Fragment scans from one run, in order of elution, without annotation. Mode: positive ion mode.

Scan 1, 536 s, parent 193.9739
58.0655/0.41,
105.0403/0.03,
135.0441/1.00

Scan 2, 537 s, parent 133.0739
55.3806/0.05,
79.5354/0.06,
83.6640/0.06,
90.0551/0.61,
91.0583/1.00,
94.8020/0.05

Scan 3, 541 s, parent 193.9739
53.9662/0.03,
58.0655/0.38,
135.0441/1.00

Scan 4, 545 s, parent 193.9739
58.0655/0.35,
70.9483/0.04,
135.0443/1.00

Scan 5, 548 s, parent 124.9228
50.9944/0.15,
84.0447/1.00,
84.9596/0.98,
108.0118/0.53

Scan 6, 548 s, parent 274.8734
122.9245/1.00,
190.9114/0.07,
206.8868/0.04

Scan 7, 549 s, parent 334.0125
63.0821/0.06,
84.9758/0.06,
84.9825/0.06,
160.9673/0.14,
165.9673/0.16,
171.9150/0.06,
250.0513/1.00

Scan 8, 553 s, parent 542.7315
122.9246/1.00,
206.8862/0.80,
290.8474/0.55

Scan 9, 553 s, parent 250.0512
104.8688/0.02,
160.9668/0.35,
165.9674/0.12,
250.0512/1.00

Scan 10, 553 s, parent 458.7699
122.9246/1.00,
206.8861/0.78,
290.8474/0.14

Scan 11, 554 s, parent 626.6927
122.9246/1.00,
206.8861/0.56,
290.8476/0.91,
290.8848/0.05,
374.8084/0.05

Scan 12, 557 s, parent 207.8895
52.0499/0.05,
84.9597/0.53,
122.9246/1.00,
123.9281/0.59,
124.9227/0.69,
125.9868/0.24,
143.9973/0.20,
149.0609/0.09,
166.0979/0.05

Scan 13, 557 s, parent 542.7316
122.9245/1.00,
206.8860/0.85,
290.8474/0.63

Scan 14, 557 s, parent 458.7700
122.9245/1.00,
206.8860/0.87,
290.8475/0.15

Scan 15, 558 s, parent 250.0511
54.0759/0.03,
160.9669/0.34,
165.9659/0.13,
193.1413/0.03,
226.8520/0.04,
250.0510/1.00

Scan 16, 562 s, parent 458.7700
122.9246/1.00,
206.8861/0.89,
290.8476/0.15

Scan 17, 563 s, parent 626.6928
122.9246/1.00,
206.8862/0.60,
290.1800/0.03,
290.8475/0.98,
290.8851/0.05,
374.8087/0.04,
409.4807/0.03,
605.8107/0.03

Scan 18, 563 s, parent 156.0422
58.0654/0.04,
74.0966/0.12,
112.0524/0.05,
130.0630/0.09,
138.0662/0.04,
138.0914/0.05,
156.0422/1.00

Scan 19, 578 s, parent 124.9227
84.0445/1.00,
84.9598/0.92

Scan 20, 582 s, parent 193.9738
58.0655/0.39,
58.9000/0.05,
135.0441/1.00,
152.9476/0.08

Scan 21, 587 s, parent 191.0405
62.9819/0.03,
122.9246/0.48,
173.0296/0.13,
191.0405/1.00

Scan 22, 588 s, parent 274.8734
122.9245/1.00,
190.9128/0.07,
191.0408/0.06,
207.0145/0.52

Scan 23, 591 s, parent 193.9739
58.0654/0.33,
135.0441/1.00,
140.0995/0.05,
152.9469/0.06,
170.9581/0.08

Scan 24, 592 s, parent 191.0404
58.0507/0.01,
62.9820/0.03,
95.0512/0.02,
122.9245/0.31,
173.0302/0.14,
191.0403/1.00

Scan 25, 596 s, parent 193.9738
53.0800/0.05,
58.0655/0.34,
61.9213/0.05,
135.0439/1.00,
149.1831/0.06,
152.9465/0.09

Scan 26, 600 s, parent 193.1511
50.9623/0.04,
124.9231/0.09,
125.0210/1.00,
135.0439/0.05,
193.1512/0.54

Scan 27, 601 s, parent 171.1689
85.0285/0.02,
103.0390/0.14,
111.1479/0.04,
171.1690/1.00

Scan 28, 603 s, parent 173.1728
85.0283/0.01,
87.0328/0.01,
87.8898/0.01,
104.0422/0.02,
105.0433/0.11,
111.1479/0.02,
112.1518/0.01,
113.1525/0.01,
173.1738/1.00

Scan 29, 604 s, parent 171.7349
85.0285/0.17,
103.0390/1.00,
104.0424/0.04,
111.1479/0.28

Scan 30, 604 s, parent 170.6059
85.0285/0.17,
103.0390/1.00,
111.1479/0.26

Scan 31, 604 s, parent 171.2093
85.0285/0.17,
103.0390/1.00,
111.1479/0.23

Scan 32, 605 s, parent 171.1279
85.0285/0.18,
103.0390/1.00,
111.1479/0.27

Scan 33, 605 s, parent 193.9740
58.0653/0.29,
98.8561/0.04,
125.0210/1.00,
126.0244/0.40,
135.0441/0.80,
152.9482/0.05,
162.8770/0.05,
170.9589/0.05,
187.9831/0.05

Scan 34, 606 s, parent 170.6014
85.0285/0.17,
103.0390/1.00,
111.1479/0.26

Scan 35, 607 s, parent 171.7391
85.0285/0.18,
103.0390/1.00,
111.1479/0.28

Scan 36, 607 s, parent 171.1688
85.0284/0.03,
103.0390/0.15,
111.1479/0.04,
171.1689/1.00

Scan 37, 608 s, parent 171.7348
85.0285/0.18,
103.0390/1.00,
104.0423/0.04,
111.1479/0.26

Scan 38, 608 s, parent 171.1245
85.0285/0.18,
103.0390/1.00,
111.1479/0.25

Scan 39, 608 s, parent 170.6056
85.0285/0.16,
103.0390/1.00,
111.1479/0.27

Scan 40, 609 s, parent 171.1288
85.0286/0.18,
103.0391/1.00,
111.1479/0.29

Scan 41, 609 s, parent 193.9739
58.0654/0.24,
122.1022/0.04,
125.0211/1.00,
126.0246/0.40,
135.0441/0.65

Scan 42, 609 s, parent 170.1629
85.0285/0.18,
103.0390/1.00,
111.1479/0.24,
170.1628/0.78

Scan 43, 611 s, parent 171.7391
85.0285/0.20,
103.0390/1.00,
104.0422/0.04,
111.1479/0.28

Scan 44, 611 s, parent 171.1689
85.0285/0.02,
103.0391/0.14,
111.1480/0.04,
171.1691/1.00

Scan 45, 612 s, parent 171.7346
85.0285/0.20,
103.0390/1.00,
104.0425/0.04,
111.1479/0.27

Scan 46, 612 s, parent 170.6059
85.0285/0.18,
103.0390/1.00,
111.1479/0.30

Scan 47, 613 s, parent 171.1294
85.0285/0.17,
103.0390/1.00,
111.1479/0.25

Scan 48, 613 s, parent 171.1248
85.0285/0.16,
103.0390/1.00,
111.1479/0.26

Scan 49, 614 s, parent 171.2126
85.0285/0.19,
103.0390/1.00,
111.1479/0.25

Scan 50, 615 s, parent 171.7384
85.0285/0.19,
103.0390/1.00,
104.0423/0.04,
111.1479/0.25

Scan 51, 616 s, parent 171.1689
85.0285/0.02,
103.0390/0.14,
111.1479/0.03,
171.1690/1.00

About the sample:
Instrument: Q Exactive HF
Preparation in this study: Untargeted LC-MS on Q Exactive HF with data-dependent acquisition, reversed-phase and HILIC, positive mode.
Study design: Study of how the MYC co-factor Host Cell Factor-1 contributes to MYC-driven gene expression in a B cell lymphoma model using loss and gain of function.
Method: HILIC, positive mode, DDA
Run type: pooled QC
Data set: Metabolomics Workbench ST001429 - GNPS MYC regulates ribosome biogenesis and mitochondrial gene expression programs through its interaction with Host Cell Factor-1
MassIVE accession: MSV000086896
